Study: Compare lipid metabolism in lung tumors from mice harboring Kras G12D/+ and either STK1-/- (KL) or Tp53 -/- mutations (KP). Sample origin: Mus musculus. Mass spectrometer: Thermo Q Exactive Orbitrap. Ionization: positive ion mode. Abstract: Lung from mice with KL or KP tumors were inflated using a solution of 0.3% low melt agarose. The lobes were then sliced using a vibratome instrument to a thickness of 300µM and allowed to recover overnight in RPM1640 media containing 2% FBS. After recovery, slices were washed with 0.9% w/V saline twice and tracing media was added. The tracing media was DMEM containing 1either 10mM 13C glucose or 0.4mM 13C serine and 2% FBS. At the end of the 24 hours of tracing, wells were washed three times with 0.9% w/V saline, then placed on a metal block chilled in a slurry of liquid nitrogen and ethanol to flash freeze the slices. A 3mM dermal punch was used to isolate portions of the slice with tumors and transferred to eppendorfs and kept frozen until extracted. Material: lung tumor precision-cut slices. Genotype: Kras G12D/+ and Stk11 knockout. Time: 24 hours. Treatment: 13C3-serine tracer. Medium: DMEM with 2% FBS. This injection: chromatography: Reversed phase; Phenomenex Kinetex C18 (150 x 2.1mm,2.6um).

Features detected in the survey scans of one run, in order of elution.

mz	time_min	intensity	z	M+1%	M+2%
875.654	13.91	8.8e5	-	-	-
886.784	13.91	7.9e5	-	-	-
591.535	13.91	7.2e5	-	-	-
787.604	13.92	9.2e5	-	-	-
1708.533	13.92	7.9e5	-	-	-
838.667	13.92	7.6e5	-	-	-
876.646	13.93	2.3e6	1	47	-
977.799	13.93	9.5e5	-	-	-
911.786	13.93	7.7e5	-	-	-
616.602	13.94	7.7e6	-	-	-
776.652	13.94	5.8e6	1	58	17
599.503	13.94	2.5e6	-	-	-
692.654	13.94	1.1e6	1	46	-
670.610	13.95	2.0e6	1	65	-
938.851	13.95	1.6e6	-	-	-
815.554	13.95	1.0e6	-	-	-
788.543	13.95	8.7e5	-	-	-
989.810	13.95	7.7e5	-	-	-
902.780	13.95	4.1e6	1	42	19
914.793	13.95	2.3e6	1	57	-
932.863	13.95	1.8e6	-	-	-
932.767	13.95	1.8e6	-	-	-
952.822	13.95	1.7e6	-	-	-
880.734	13.95	1.2e6	-	-	-
1727.506	13.95	9.8e5	1	123	-
850.652	13.95	7.8e5	-	-	-
582.544	13.95	7.4e5	-	-	-
963.856	13.95	7.0e5	-	-	-
632.634	13.96	3.4e6	1	61	39
714.603	13.96	1.9e6	1	53	-
671.560	13.96	1.7e6	1	67	-
684.649	13.96	1.5e6	1	46	-
836.542	13.96	1.2e6	-	-	-
693.542	13.96	1.0e6	-	-	-
852.683	13.97	2.4e6	1	66	-
728.633	13.97	2.0e6	1	57	-
939.854	13.97	1.6e6	1	51	-
520.508	13.97	1.5e6	-	-	-
760.620	13.97	8.3e5	-	-	-
785.625	13.97	7.9e5	-	-	-
634.540	13.97	7.9e5	-	-	-
918.693	13.98	8.3e6	1	67	23
950.818	13.98	5.0e6	1	76	-
702.566	13.98	3.0e6	1	64	25
860.798	13.98	1.3e6	-	-	-
916.796	13.98	9.4e5	-	-	-
856.678	13.98	7.7e5	-	-	-
802.668	13.99	5.6e6	1	48	14
798.745	13.99	5.1e6	-	-	-
651.532	13.99	5.1e6	1	46	10
904.678	13.99	8.9e5	1	83	-
658.576	13.99	8.8e5	-	-	-
798.700	13.99	8.2e5	-	-	-
611.539	14.00	4.1e6	-	-	-
660.628	14.00	1.7e6	1	46	-
776.581	14.00	1.3e6	1	59	-
935.839	14.00	1.2e6	1	74	100
636.558	14.00	9.1e5	-	-	-
952.774	14.00	8.4e5	-	-	-
933.833	14.00	8.3e5	1	88	-
841.763	14.00	7.4e5	-	-	-
642.618	14.00	7.0e5	-	-	-
978.774	14.01	2.0e6	1	68	-
627.575	14.01	7.7e5	-	-	-
681.618	14.02	6.2e6	1	46	11
894.699	14.02	3.1e6	1	63	-
630.596	14.02	7.0e5	-	-	-
820.715	14.02	2.3e6	-	-	-
784.622	14.02	1.0e6	-	-	-
838.711	14.02	1.0e6	-	-	-
953.778	14.02	7.6e5	-	-	-
591.534	14.03	1.6e6	1	48	-
626.571	14.04	1.6e6	-	-	-
598.572	14.04	9.2e5	-	-	-
804.509	14.04	7.7e5	-	-	-
1693.419	14.05	7.7e5	-	-	-
679.569	14.06	1.6e6	-	-	-
829.714	14.06	1.5e6	1	76	62
835.174	14.06	8.0e5	-	-	-
1549.260	14.07	1.0e6	1	99	-
804.500	14.07	7.1e5	-	-	-
1652.374	14.08	9.7e5	1	108	-
826.667	14.08	8.4e5	-	-	-
827.127	14.08	8.3e5	-	-	-
838.631	14.08	7.7e5	1	70	-
853.654	14.09	2.9e6	1	45	-
1634.406	14.09	2.7e6	1	37	-
622.577	14.09	1.4e6	-	-	-
678.566	14.10	2.7e6	-	-	-
840.689	14.10	1.3e6	-	-	-
637.632	14.10	8.7e5	-	-	-
1245.530	14.10	7.9e5	-	-	-
636.628	14.12	1.3e6	-	-	-
883.792	14.12	9.6e5	-	-	-
638.635	14.12	7.8e5	-	-	-
1004.789	14.13	2.4e6	1	72	24
632.561	14.13	1.2e6	-	-	-
1656.407	14.13	9.7e5	1	111	-
880.679	14.13	9.0e5	1	60	-
1244.219	14.13	8.8e5	-	-	-
